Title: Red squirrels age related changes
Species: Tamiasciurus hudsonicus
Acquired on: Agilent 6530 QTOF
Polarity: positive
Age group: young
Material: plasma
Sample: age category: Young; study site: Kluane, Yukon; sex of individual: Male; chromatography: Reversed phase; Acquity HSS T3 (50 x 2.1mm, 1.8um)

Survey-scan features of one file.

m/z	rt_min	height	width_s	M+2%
578.419	23.03	2.0e4	4	-
407.316	23.03	9.9e3	3	-
600.404	23.03	7.2e3	3	-
133.930	23.03	3.4e3	23	-
489.359	23.04	1.3e4	3	21
637.427	23.04	3.8e3	6	-
536.376	23.04	3.5e3	3	-
147.953	23.04	3.0e3	12	-
626.436	23.04	3.0e3	4	-
409.239	23.05	1.9e4	3	46
309.212	23.05	8.8e3	4	-
350.240	23.05	6.8e3	3	-
414.757	23.05	4.8e3	5	-
628.415	23.05	4.7e3	3	-
650.428	23.05	4.5e3	3	-
475.340	23.05	3.1e3	3	-
423.312	23.06	5.8e3	4	-
483.353	23.06	5.5e3	6	-
606.404	23.06	5.3e3	3	-
619.295	23.06	4.9e3	24	-
691.505	23.06	4.3e3	8	-
461.332	23.07	8.0e3	5	23
154.102	23.07	6.0e3	3	-
358.309	23.07	5.3e3	3	-
584.886	23.07	3.5e3	3	-
562.871	23.07	3.2e3	3	-
336.326	23.07	3.1e3	3	-
269.248	23.08	1.8e4	3	-
365.205	23.08	1.2e4	2	-
518.354	23.08	7.6e3	4	-
174.615	23.08	6.9e3	3	-
540.361	23.08	5.3e3	3	-
850.614	23.08	4.8e3	9	-
518.848	23.08	3.3e3	2	-
287.237	23.08	1.0e4	3	-
478.338	23.08	3.2e3	3	-
145.955	23.09	2.0e4	12	-
140.995	23.09	1.4e4	12	-
337.274	23.09	7.8e3	3	-
325.310	23.09	7.6e3	3	-
413.749	23.09	6.9e3	4	-
487.374	23.09	5.0e3	3	-
474.319	23.09	4.6e3	4	-
693.466	23.09	4.4e3	4	-
666.618	23.09	4.3e3	21	-
421.328	23.09	4.1e3	3	-
342.337	23.09	3.2e3	3	-
643.293	23.09	3.1e3	12	-
874.785	23.10	9.0e3	21	-
116.986	23.10	5.1e3	12	-
99.969	23.11	1.7e4	12	-
517.381	23.11	7.9e3	6	-
101.965	23.11	6.9e3	12	-
875.773	23.11	6.8e3	11	-
439.322	23.11	6.4e3	3	-
182.969	23.11	6.0e3	7	-
445.331	23.11	5.2e3	3	-
641.422	23.11	3.9e3	5	-
749.536	23.11	3.2e3	3	-
816.574	23.12	1.3e4	6	-
494.359	23.12	3.1e3	6	-
705.511	23.12	3.1e3	3	-
427.765	23.12	3.1e3	4	-
191.109	23.13	1.5e4	3	-
142.990	23.13	5.8e3	12	-
311.236	23.13	5.6e3	3	-
673.566	23.13	4.3e3	5	-
661.478	23.13	4.0e3	4	-
381.226	23.13	3.9e3	2	-
335.228	23.13	3.7e3	3	-
436.342	23.13	9.9e3	3	-
74.097	23.13	8.4e3	3	-
588.402	23.13	4.8e3	3	-
617.464	23.13	4.8e3	10	39
573.434	23.13	4.4e3	3	-
149.023	23.13	4.3e3	3	-
464.371	23.13	4.1e3	4	-
493.212	23.13	3.8e3	3	-
569.387	23.14	8.1e3	3	-
798.564	23.14	6.0e3	6	-
426.758	23.14	4.2e3	7	-
473.244	23.15	9.9e3	3	-
225.648	23.15	5.3e3	3	-
475.240	23.15	4.7e3	3	-
350.238	23.15	3.5e3	2	-
364.264	23.16	1.8e4	3	-
259.191	23.16	1.8e4	3	-
402.356	23.16	9.3e3	3	-
129.054	23.16	8.8e3	3	-
498.268	23.16	8.7e3	3	-
455.272	23.16	7.5e3	3	-
377.323	23.16	7.2e3	3	-
71.086	23.16	6.6e3	4	-
241.181	23.16	6.3e3	3	-
57.070	23.16	5.7e3	4	-
388.342	23.16	5.5e3	4	-
147.066	23.16	5.5e3	3	-
823.641	23.16	4.9e3	3	-
390.292	23.16	4.1e3	3	-
813.558	23.16	4.0e3	4	-
269.227	23.17	8.4e3	3	-
235.170	23.17	7.8e3	3	-
249.184	23.17	5.8e3	3	-
137.131	23.17	3.3e3	3	-
361.306	23.18	6.6e3	3	-
496.359	23.18	6.5e3	3	-
592.440	23.18	7.9e3	4	-
520.347	23.18	4.1e3	13	-
401.342	23.19	1.6e4	3	-
440.374	23.19	1.5e4	3	-
424.337	23.19	8.8e3	2	-
538.413	23.19	6.3e3	4	-
413.751	23.19	3.9e3	4	-
352.267	23.19	3.1e3	2	-
580.434	23.20	1.4e4	3	-
367.335	23.20	1.2e4	3	-
463.375	23.20	7.0e3	2	-
461.361	23.20	6.6e3	3	-
385.345	23.20	5.4e3	3	-
579.295	23.20	4.9e3	7	-
199.168	23.20	4.5e3	3	-
157.122	23.20	3.5e3	4	-
211.168	23.20	3.0e3	3	-
187.622	23.21	2.1e4	3	-
245.226	23.21	1.3e4	4	-
601.512	23.21	4.8e3	10	-
327.286	23.21	4.6e3	4	-
171.136	23.21	4.2e3	3	-
185.152	23.21	4.1e3	5	-
225.184	23.21	3.4e3	3	-
301.217	23.21	3.1e3	5	-
197.153	23.21	3.1e3	2	-
397.272	23.22	2.0e4	3	-
810.531	23.23	1.3e4	3	-
309.243	23.23	9.9e3	3	-
421.254	23.23	8.4e3	4	-
479.365	23.23	8.2e3	4	-
679.543	23.23	7.6e3	3	-
182.965	23.23	5.9e3	3	-
465.363	23.23	3.0e3	6	-
501.357	23.23	2.0e4	4	-
607.494	23.23	1.4e4	4	-
617.475	23.23	1.2e4	4	28
380.226	23.23	9.1e3	5	-
862.562	23.23	8.4e3	3	-
444.256	23.23	6.9e3	4	-
856.573	23.23	6.7e3	7	-
673.558	23.23	5.8e3	3	-
864.575	23.23	5.8e3	3	40
366.228	23.23	5.7e3	3	-
915.705	23.23	5.0e3	10	-
937.741	23.23	4.4e3	13	-
467.205	23.23	3.8e3	4	-
503.371	23.23	3.4e3	6	-
657.420	23.23	3.4e3	5	-
635.439	23.23	3.4e3	3	-
691.494	23.23	3.2e3	5	84
477.360	23.23	3.1e3	5	-
629.453	23.23	3.1e3	5	-
896.587	23.23	3.0e3	2	-
382.226	23.24	1.9e4	4	44
585.385	23.24	1.1e4	2	-
544.433	23.24	8.3e3	3	-
182.630	23.24	7.8e3	4	-
546.363	23.24	6.7e3	3	-
824.553	23.24	6.2e3	4	-
369.232	23.24	6.1e3	5	-
425.370	23.24	6.0e3	4	-
434.214	23.24	4.1e3	3	-
682.517	23.24	4.0e3	3	-
399.255	23.24	4.0e3	3	-
329.243	23.24	4.0e3	4	-
929.738	23.24	3.8e3	11	-
858.578	23.24	3.6e3	9	-
409.301	23.24	3.5e3	4	-
518.331	23.24	3.5e3	3	-
725.518	23.24	3.5e3	7	-
821.559	23.24	3.2e3	6	-
631.415	23.24	3.1e3	4	-
421.324	23.25	4.7e3	5	-
383.235	23.25	4.3e3	5	-
815.565	23.26	1.0e4	6	-
495.306	23.26	7.2e3	3	-
701.547	23.26	5.2e3	32	-
496.340	23.26	4.8e3	12	-
391.320	23.26	4.1e3	4	-
802.565	23.26	4.0e3	9	-
435.222	23.26	3.7e3	3	-
483.346	23.27	1.1e4	3	-
569.386	23.27	9.3e3	3	17
756.551	23.27	4.3e3	5	58
461.359	23.27	3.0e3	4	-
435.346	23.28	8.7e3	3	-
188.648	23.29	3.2e3	2	-
675.675	23.30	1.2e4	3	-
538.388	23.30	1.1e4	4	-
433.305	23.30	8.4e3	4	-
687.551	23.30	6.7e3	9	-
422.298	23.30	3.5e3	3	-
560.373	23.30	3.4e3	3	-
